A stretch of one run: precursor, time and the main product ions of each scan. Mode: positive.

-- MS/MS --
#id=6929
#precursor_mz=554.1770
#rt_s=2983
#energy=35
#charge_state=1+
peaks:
371.0582(100)
487.3014(22)
491.4510(22)
507.1677(19)
508.4734(31)
509.1437(19)
518.7930(41)
535.3949(82)
536.3056(85)
537.1821(35)

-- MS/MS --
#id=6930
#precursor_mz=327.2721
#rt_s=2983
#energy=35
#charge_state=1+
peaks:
129.0166(4)
213.2331(6)
227.1745(5)
249.2495(7)
281.2335(5)
291.3530(4)
309.1614(100)

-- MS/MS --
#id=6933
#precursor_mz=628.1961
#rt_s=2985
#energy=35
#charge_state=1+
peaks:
207.1727(22)
223.1589(35)
355.1978(31)
370.9112(100)
444.9500(53)
581.9979(14)
592.2019(29)
592.9462(21)
609.0599(36)
610.1361(33)

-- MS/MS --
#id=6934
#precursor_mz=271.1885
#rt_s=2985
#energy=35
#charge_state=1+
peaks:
187.2119(8)
211.1438(10)
212.9255(6)
215.1769(11)
225.2400(10)
229.2333(5)
235.2661(16)
253.1590(100)
255.1636(7)
269.1503(9)

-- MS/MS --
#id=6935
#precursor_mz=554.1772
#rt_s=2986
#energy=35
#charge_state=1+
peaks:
371.0519(52)
463.4523(20)
473.3234(33)
491.2606(36)
493.3423(24)
508.4168(18)
509.2090(24)
518.7139(49)
535.0555(63)
536.3026(100)

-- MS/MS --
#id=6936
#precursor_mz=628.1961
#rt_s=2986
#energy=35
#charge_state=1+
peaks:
223.0144(51)
297.0366(39)
356.3943(54)
370.8832(85)
372.0111(75)
445.8776(61)
583.1973(74)
593.2485(100)
610.2213(47)
611.0923(90)

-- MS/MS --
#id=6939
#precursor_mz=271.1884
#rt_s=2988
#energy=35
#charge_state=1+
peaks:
153.1253(15)
197.1968(8)
201.0241(10)
211.2231(11)
226.0383(14)
227.0515(9)
234.8752(15)
243.0956(9)
253.1613(100)
268.9325(9)

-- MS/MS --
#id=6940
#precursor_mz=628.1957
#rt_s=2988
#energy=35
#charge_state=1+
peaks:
206.9398(27)
223.0478(41)
355.1107(42)
370.9418(100)
444.9775(42)
565.2077(19)
591.2239(11)
592.5143(54)
609.0480(27)
609.8696(14)

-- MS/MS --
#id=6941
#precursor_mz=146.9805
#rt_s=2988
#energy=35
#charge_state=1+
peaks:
105.8788(100)

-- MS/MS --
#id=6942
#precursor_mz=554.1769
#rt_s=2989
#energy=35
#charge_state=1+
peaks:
370.9730(100)
473.1204(27)
480.4481(15)
491.0237(40)
493.8840(24)
507.4325(15)
509.1416(28)
519.0285(15)
535.4698(72)
536.5803(91)

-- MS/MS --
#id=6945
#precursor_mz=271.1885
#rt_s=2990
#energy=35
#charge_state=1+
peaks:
127.1451(6)
165.2152(12)
197.0688(6)
199.0432(11)
213.2364(7)
225.1024(20)
235.0698(10)
253.1103(100)
254.1811(10)
269.2959(9)

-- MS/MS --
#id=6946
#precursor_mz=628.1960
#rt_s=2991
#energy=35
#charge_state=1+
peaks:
207.1214(18)
223.0001(28)
355.0168(34)
370.9391(100)
445.0107(42)
563.5883(13)
592.6126(55)
599.4542(10)
609.7603(31)
610.8201(32)

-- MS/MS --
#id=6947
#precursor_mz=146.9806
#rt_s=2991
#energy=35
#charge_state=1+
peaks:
105.9211(100)

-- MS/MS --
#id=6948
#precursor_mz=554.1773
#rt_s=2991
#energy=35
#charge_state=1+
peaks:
229.1092(22)
365.1868(18)
371.0670(76)
491.1862(51)
494.4168(17)
505.5348(24)
508.3157(36)
509.2535(22)
535.4352(49)
536.3414(100)

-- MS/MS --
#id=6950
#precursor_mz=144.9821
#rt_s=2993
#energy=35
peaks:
103.9285(100)

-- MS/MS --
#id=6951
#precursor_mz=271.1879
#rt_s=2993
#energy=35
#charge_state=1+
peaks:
161.1324(7)
175.2233(5)
197.1358(11)
213.0457(10)
224.9581(6)
226.9668(7)
235.2177(11)
253.0956(100)
254.0507(7)
269.1454(7)

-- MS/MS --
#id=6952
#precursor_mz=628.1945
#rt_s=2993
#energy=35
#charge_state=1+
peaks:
207.1277(17)
223.1075(31)
355.1667(32)
370.9210(100)
444.8510(17)
591.5466(10)
592.5773(41)
593.3043(10)
609.4528(28)
610.3614(20)

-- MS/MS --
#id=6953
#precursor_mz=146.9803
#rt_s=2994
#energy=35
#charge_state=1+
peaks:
105.9120(100)

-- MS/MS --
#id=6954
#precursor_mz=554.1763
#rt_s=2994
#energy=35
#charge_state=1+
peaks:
371.0032(73)
473.1425(20)
491.1790(30)
508.7145(69)
517.3931(20)
518.3448(24)
519.1290(22)
535.3806(100)
536.3723(82)
537.3579(36)

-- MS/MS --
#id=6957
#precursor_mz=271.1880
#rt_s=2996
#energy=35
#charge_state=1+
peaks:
147.1892(8)
151.0591(5)
157.0894(9)
197.1491(10)
211.0702(10)
212.9264(4)
253.1487(100)

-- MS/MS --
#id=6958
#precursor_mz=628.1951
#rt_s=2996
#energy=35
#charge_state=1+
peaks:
207.1136(23)
223.0950(34)
355.1844(32)
371.0231(100)
444.9258(23)
565.0817(16)
578.6738(10)
592.1285(19)
592.8169(20)
610.0210(13)

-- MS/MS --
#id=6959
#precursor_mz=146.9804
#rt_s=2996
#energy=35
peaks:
105.9245(100)

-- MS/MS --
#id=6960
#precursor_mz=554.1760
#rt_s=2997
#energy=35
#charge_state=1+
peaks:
371.2178(86)
433.2943(27)
491.2435(28)
505.1481(22)
507.2303(23)
509.2802(35)
518.7342(28)
535.2136(58)
536.2993(100)
537.2241(21)

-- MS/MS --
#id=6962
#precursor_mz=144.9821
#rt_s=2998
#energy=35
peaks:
103.9028(100)

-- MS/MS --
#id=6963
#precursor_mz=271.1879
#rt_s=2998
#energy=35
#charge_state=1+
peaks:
129.0379(8)
211.2692(12)
213.0557(8)
215.2473(19)
224.9939(15)
230.1325(19)
235.2330(26)
253.2028(100)
259.1719(17)
269.1303(17)

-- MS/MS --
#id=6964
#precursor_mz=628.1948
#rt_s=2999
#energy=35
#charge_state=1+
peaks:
223.1149(43)
355.0784(34)
370.3757(14)
371.0308(100)
388.7104(11)
444.9914(39)
531.3409(11)
592.6924(33)
609.4122(22)
610.5041(23)

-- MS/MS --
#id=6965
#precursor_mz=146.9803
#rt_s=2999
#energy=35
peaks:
105.9165(100)
119.0958(4)

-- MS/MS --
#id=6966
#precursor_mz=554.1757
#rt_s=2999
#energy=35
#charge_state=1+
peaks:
370.8611(60)
473.3021(52)
490.7936(39)
491.4133(58)
494.9063(29)
508.1479(32)
509.2869(27)
534.7764(24)
535.6469(100)
536.4427(43)

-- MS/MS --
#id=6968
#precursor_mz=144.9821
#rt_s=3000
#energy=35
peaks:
103.8998(100)

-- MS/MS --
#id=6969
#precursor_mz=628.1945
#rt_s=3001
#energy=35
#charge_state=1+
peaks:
223.1302(51)
355.1526(39)
371.0775(100)
444.8911(45)
547.1186(11)
565.3759(12)
581.5414(14)
592.7153(39)
609.2364(23)
610.3765(46)

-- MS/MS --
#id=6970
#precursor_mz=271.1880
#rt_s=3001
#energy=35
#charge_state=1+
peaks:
112.9577(4)
151.0823(7)
153.1579(5)
169.1931(6)
187.0915(12)
197.0824(5)
225.0796(19)
235.0590(9)
243.2539(4)
253.1093(100)

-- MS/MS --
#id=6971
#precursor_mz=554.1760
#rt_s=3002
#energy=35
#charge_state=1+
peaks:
370.2411(24)
371.0611(94)
491.3192(72)
504.9699(25)
507.5899(31)
509.1486(96)
518.4774(54)
535.2839(49)
536.3382(100)
537.2497(49)

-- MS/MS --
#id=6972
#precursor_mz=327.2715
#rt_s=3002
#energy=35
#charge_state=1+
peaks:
213.2009(6)
227.1995(6)
281.1904(7)
291.3055(6)
309.1952(100)

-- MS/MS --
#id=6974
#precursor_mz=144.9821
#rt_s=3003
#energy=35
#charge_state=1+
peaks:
103.9413(100)

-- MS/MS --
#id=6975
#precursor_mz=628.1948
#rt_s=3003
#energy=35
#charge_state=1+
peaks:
207.0480(14)
223.0399(44)
355.0149(58)
370.9791(100)
444.9733(27)
565.1948(19)
592.2219(33)
592.9413(29)
597.1981(15)
609.7959(25)

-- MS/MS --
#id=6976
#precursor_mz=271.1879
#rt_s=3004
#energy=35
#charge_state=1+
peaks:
113.0548(4)
200.9215(10)
211.1071(11)
215.0205(7)
225.1268(9)
235.1230(21)
239.1083(5)
253.2241(100)

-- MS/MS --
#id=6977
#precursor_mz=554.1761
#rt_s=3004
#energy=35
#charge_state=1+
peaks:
371.0527(100)
486.9444(19)
490.4251(38)
491.2993(72)
505.4201(23)
508.9505(84)
534.9243(29)
535.6788(79)
536.4142(94)
537.3005(29)

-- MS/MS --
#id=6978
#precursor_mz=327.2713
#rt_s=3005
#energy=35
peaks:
213.1680(4)
281.2030(5)
291.1532(6)
309.2802(100)

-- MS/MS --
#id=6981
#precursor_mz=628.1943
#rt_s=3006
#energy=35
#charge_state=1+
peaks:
207.1664(17)
223.0582(36)
296.9391(10)
355.1948(40)
370.9796(100)
375.1849(13)
445.1039(27)
564.1146(10)
592.5626(37)
609.9698(33)

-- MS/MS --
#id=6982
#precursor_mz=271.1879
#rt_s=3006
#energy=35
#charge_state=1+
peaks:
157.1737(8)
196.9624(10)
200.9600(6)
215.1477(11)
225.0451(9)
235.1947(9)
243.2073(12)
250.2968(19)
253.1520(100)
269.1084(10)

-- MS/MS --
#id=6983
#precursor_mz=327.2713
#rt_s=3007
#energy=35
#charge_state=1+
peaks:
213.1237(6)
227.0612(5)
267.1387(4)
281.1669(5)
309.2180(100)

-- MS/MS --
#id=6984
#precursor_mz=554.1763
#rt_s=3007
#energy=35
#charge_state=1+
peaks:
364.1864(24)
370.9631(37)
449.4561(26)
473.1225(26)
491.2752(19)
508.9610(48)
512.7565(29)
523.2657(49)
535.7173(100)
536.5477(60)

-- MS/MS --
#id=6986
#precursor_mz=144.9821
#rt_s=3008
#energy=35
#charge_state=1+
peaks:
103.9080(100)

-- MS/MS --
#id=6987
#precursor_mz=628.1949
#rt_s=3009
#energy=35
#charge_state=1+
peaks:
207.1971(13)
223.2430(28)
267.1169(15)
355.1679(30)
370.9706(100)
392.8787(14)
444.9119(43)
592.6196(66)
609.4391(24)
610.3162(26)

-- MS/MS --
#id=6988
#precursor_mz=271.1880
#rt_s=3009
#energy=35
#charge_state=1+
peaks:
122.8854(5)
170.9940(11)
201.1744(6)
227.2208(10)
235.2530(20)
243.2317(4)
253.1796(100)
269.1263(9)

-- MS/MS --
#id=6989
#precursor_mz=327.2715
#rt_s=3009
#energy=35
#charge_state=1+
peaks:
213.1549(8)
227.1572(8)
249.2713(8)
281.0930(4)
291.2261(5)
309.2968(100)

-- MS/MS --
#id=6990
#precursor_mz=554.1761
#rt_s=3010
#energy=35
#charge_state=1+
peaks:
371.0844(90)
473.1505(44)
491.2154(100)
505.0550(38)
508.4293(53)
509.3721(77)
518.3961(31)
535.3905(84)
536.3152(94)
537.0358(36)

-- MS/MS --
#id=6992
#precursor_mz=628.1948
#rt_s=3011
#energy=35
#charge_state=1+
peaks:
207.1894(21)
223.1453(44)
355.0841(20)
370.4479(11)
371.0561(100)
444.9944(44)
592.7167(59)
609.2637(10)
610.2580(14)
611.1430(7)

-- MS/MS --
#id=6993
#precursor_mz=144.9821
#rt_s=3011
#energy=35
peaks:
103.8808(100)

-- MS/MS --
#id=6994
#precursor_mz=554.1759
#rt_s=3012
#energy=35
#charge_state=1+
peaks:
370.8964(46)
455.4882(16)
462.8323(17)
473.2731(27)
491.0109(18)
509.1047(33)
518.1088(17)
535.7197(100)
536.5984(76)
537.4101(21)

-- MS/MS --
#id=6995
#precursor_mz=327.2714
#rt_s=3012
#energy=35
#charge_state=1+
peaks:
129.0080(5)
143.1214(4)
213.2654(5)
227.1423(4)
249.2601(12)
281.1715(5)
291.1457(8)
309.2516(100)

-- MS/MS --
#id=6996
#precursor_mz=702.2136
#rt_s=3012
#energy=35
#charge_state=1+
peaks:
223.0439(29)
296.9927(39)
355.0251(61)
371.0844(44)
429.0575(100)
444.9515(66)
665.6696(41)
666.3155(47)
666.9755(44)
685.5083(20)

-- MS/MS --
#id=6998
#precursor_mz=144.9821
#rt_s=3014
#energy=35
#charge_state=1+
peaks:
103.9932(100)

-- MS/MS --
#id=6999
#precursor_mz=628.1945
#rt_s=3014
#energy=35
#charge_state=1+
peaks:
207.0806(21)
223.1423(25)
355.2119(33)
370.9722(100)
374.3214(12)
445.0058(41)
592.5491(75)
608.8871(18)
609.6675(20)
610.5677(19)

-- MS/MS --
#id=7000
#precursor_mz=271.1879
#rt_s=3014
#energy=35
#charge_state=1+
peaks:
171.0641(11)
187.1963(8)
197.0684(7)
225.1132(9)
235.0900(16)
253.0430(100)
254.0905(13)
255.0152(11)
259.0604(10)
269.0450(6)

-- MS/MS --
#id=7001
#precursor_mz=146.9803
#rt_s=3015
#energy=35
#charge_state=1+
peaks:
105.9449(100)

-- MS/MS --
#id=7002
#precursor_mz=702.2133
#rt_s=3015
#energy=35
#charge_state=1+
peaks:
223.0601(16)
267.1010(19)
281.1982(14)
355.1006(24)
370.8901(40)
429.0291(62)
444.9669(100)
665.2394(15)
666.5844(90)
684.5850(32)

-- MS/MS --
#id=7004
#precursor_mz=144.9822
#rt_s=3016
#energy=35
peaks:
103.9277(100)

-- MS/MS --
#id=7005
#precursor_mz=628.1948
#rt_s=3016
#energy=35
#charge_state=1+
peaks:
223.1840(38)
355.1090(40)
370.9892(100)
375.4166(14)
444.5374(11)
445.1474(33)
565.1310(17)
592.0001(28)
592.7829(31)
609.5527(32)

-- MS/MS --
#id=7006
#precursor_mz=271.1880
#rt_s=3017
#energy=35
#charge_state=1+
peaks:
96.9452(17)
123.0778(14)
147.0027(11)
201.0990(21)
211.2481(21)
215.2524(11)
225.2417(12)
235.0822(34)
253.1167(100)
258.7731(12)

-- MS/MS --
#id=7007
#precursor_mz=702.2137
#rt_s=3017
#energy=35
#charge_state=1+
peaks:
281.1779(23)
355.1530(33)
371.0846(42)
428.9581(59)
444.8403(91)
650.4498(21)
666.4000(100)
683.6714(40)
684.5906(24)
685.4112(21)

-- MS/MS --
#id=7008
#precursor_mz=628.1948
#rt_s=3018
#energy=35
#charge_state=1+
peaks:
223.0379(45)
356.2664(34)
370.8036(76)
371.9352(100)
446.0983(71)
565.2966(23)
593.2611(26)
609.9311(24)
611.0554(81)
612.1486(20)

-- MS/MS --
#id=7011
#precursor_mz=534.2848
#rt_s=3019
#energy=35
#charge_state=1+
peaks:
293.1477(5)
369.1488(12)
383.2609(7)
488.5777(19)
489.2104(100)

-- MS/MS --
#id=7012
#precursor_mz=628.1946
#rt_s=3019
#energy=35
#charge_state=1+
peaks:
207.1005(15)
223.1611(33)
355.0089(39)
371.0153(100)
392.9287(11)
444.8446(33)
592.8737(50)
609.3966(18)
610.2493(20)
611.1962(12)

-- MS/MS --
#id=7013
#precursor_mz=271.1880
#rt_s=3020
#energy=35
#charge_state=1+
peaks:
111.0550(8)
137.1743(6)
187.2146(9)
193.1283(11)
213.1935(17)
235.2418(30)
243.3012(17)
253.2289(100)
255.1891(6)
259.3094(12)

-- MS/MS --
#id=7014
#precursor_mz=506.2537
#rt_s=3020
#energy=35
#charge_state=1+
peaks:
283.1179(6)
284.3110(5)
447.3224(4)
456.7435(4)
459.8113(6)
461.0838(6)
487.4028(22)
488.2511(18)
489.1279(100)

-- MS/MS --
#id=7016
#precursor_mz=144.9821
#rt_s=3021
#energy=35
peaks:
103.9156(100)

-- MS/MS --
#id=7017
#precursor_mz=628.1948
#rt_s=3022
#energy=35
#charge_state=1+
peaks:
207.1171(16)
222.9871(37)
355.1222(27)
371.0272(100)
415.3070(11)
445.0400(36)
547.1231(15)
592.8500(46)
609.4272(29)
610.3683(12)

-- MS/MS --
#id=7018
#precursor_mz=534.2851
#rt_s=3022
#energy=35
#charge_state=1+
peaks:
293.1832(5)
369.0693(12)
383.2350(9)
489.2291(100)
498.2717(6)
516.4161(7)

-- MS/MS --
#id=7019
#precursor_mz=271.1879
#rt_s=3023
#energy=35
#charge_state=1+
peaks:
153.1360(8)
195.0847(6)
211.1008(8)
217.2724(9)
225.1351(12)
235.1902(9)
250.7416(23)
253.0999(100)
259.0825(18)
269.1284(7)

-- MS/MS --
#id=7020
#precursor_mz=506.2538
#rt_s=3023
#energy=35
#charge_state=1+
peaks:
417.2886(14)
429.2014(9)
442.4676(8)
446.5396(11)
448.4854(7)
460.8332(21)
470.2730(15)
487.4394(23)
488.3561(64)
489.0525(100)

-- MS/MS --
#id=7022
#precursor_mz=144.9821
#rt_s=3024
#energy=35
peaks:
103.9292(100)

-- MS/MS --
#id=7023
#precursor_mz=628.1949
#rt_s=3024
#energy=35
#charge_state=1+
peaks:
207.1401(16)
223.1661(27)
355.1086(36)
370.9254(100)
445.0857(43)
591.9473(29)
592.7664(34)
609.5012(26)
610.1879(19)
610.8638(13)

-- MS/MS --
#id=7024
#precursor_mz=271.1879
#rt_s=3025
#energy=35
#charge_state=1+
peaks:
183.0782(8)
197.2113(6)
224.9086(20)
229.0030(14)
229.9509(7)
235.2001(14)
250.7231(10)
253.1244(100)
254.2284(9)
269.1848(15)

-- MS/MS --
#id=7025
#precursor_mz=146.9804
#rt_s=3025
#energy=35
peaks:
105.8876(100)
119.0283(6)

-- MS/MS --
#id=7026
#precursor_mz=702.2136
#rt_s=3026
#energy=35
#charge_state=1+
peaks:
223.0747(19)
281.1934(48)
341.2389(22)
355.1119(37)
371.0322(75)
429.0455(98)
444.9971(100)
666.2051(99)
683.5084(32)
684.4218(38)

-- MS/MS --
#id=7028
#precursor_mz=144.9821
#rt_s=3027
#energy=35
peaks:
103.9037(100)

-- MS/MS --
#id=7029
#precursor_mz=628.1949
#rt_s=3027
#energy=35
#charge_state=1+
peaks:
207.1667(18)
223.1303(45)
355.1472(28)
371.0192(100)
444.9676(47)
592.3962(50)
593.0269(17)
609.2563(34)
610.2238(25)
611.2805(14)

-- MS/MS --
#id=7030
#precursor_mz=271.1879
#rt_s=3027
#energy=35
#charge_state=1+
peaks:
123.1302(7)
136.9151(8)
175.0731(7)
197.2298(10)
201.0975(7)
211.1828(10)
225.1090(14)
235.2470(9)
253.1171(100)
269.0131(8)

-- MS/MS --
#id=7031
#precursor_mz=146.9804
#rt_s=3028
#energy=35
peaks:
105.8990(100)
119.0696(5)

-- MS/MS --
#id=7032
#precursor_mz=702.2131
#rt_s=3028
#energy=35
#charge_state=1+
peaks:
267.0262(24)
297.0385(24)
341.0754(26)
355.1337(34)
370.9043(64)
428.9767(88)
444.8337(100)
665.7111(28)
666.3537(54)
683.5247(60)

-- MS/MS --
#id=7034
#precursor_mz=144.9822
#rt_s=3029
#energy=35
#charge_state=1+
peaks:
103.9930(100)

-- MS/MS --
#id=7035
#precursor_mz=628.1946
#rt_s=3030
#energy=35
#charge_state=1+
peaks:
207.1154(41)
223.0685(49)
355.1143(57)
370.9609(100)
375.2829(19)
444.9205(77)
592.1422(26)
592.8228(67)
609.7000(43)
610.5866(23)

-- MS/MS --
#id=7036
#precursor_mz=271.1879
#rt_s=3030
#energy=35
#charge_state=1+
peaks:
91.1016(6)
171.0966(8)
183.0590(10)
201.2096(12)
215.1168(8)
224.9548(7)
227.0762(10)
235.1932(6)
253.1448(100)
254.9993(7)

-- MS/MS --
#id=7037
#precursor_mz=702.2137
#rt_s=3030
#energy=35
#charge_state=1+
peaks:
355.1406(69)
370.9388(49)
429.2072(40)
444.4315(26)
445.1050(100)
665.7939(36)
666.6017(98)
683.4759(26)
684.3740(34)
685.0945(40)

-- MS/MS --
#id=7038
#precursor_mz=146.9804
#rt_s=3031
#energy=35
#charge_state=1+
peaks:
105.9212(100)

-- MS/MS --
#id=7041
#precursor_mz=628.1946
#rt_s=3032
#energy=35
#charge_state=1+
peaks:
207.1261(40)
223.0888(57)
355.1365(44)
371.0851(100)
375.3534(22)
444.9404(85)
582.3881(22)
592.6681(52)
609.5300(59)
610.3212(28)

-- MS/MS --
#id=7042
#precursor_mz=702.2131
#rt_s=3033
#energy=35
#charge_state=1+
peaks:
281.0687(19)
297.1554(22)
341.1048(21)
354.9478(35)
371.1294(40)
428.8650(68)
444.9369(100)
666.3047(84)
683.6632(26)
685.4452(15)

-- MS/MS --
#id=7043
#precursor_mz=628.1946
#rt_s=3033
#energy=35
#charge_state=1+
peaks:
223.0975(26)
355.0165(33)
370.9345(67)
372.0800(82)
446.0621(37)
565.1353(33)
593.2239(61)
593.8630(52)
609.9783(31)
611.1613(100)

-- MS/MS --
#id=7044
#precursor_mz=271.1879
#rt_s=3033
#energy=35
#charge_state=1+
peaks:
171.0797(5)
225.1369(12)
227.2194(8)
229.1918(8)
235.0581(11)
240.2785(11)
243.2764(6)
250.7854(6)
253.2705(100)
269.1595(5)

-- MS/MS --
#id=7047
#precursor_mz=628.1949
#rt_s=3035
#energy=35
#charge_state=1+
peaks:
207.1652(20)
223.1006(40)
355.1068(36)
371.0461(100)
375.2656(22)
444.9481(29)
581.7703(14)
592.7614(57)
609.6976(28)
610.5261(21)

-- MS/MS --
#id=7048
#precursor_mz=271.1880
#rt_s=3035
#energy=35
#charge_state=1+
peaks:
173.1152(11)
193.0978(9)
197.1000(7)
211.1022(6)
214.8887(6)
227.2241(8)
230.1107(6)
235.1439(7)
253.1001(100)
269.1044(12)

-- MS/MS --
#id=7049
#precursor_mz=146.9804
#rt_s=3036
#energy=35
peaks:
105.8981(100)

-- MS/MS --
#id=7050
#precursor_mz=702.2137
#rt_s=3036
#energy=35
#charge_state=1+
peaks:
223.2101(16)
281.0206(25)
355.1664(30)
370.9210(50)
428.9930(68)
445.0028(100)
665.8622(24)
666.6890(55)
683.4576(20)
685.1992(25)

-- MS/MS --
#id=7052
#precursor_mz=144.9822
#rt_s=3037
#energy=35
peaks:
103.9233(100)

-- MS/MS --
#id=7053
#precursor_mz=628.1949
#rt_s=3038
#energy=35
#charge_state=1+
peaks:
206.9924(17)
223.0977(38)
355.1039(40)
371.0127(100)
445.0138(32)
592.6139(48)
609.0757(18)
609.9700(19)
610.5723(23)
611.2283(14)

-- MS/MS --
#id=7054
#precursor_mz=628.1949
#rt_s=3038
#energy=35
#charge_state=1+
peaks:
223.0481(73)
356.1786(69)
371.0334(95)
372.1141(82)
445.8256(50)
565.1796(47)
593.0523(51)
593.6526(100)
610.5258(82)
611.3893(86)

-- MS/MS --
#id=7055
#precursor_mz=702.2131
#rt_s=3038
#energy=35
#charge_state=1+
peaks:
223.0942(20)
341.2133(18)
355.1147(37)
370.9978(45)
428.9591(84)
445.0602(79)
665.7432(34)
666.6457(100)
683.2878(27)
685.0787(19)

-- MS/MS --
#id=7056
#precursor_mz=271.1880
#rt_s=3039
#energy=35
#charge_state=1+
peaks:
140.8967(5)
169.1656(7)
201.0525(10)
211.1185(5)
229.0813(11)
230.0437(8)
235.1872(15)
243.1264(9)
253.1738(100)
255.1179(8)

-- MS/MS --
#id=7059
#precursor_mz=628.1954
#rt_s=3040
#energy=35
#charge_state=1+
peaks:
207.1151(20)
223.1410(42)
267.0490(15)
355.1304(46)
371.0549(100)
444.8618(31)
592.1301(15)
592.8361(46)
609.6668(32)
611.1732(17)

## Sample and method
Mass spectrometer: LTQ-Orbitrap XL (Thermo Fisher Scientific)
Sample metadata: blank injection
Study: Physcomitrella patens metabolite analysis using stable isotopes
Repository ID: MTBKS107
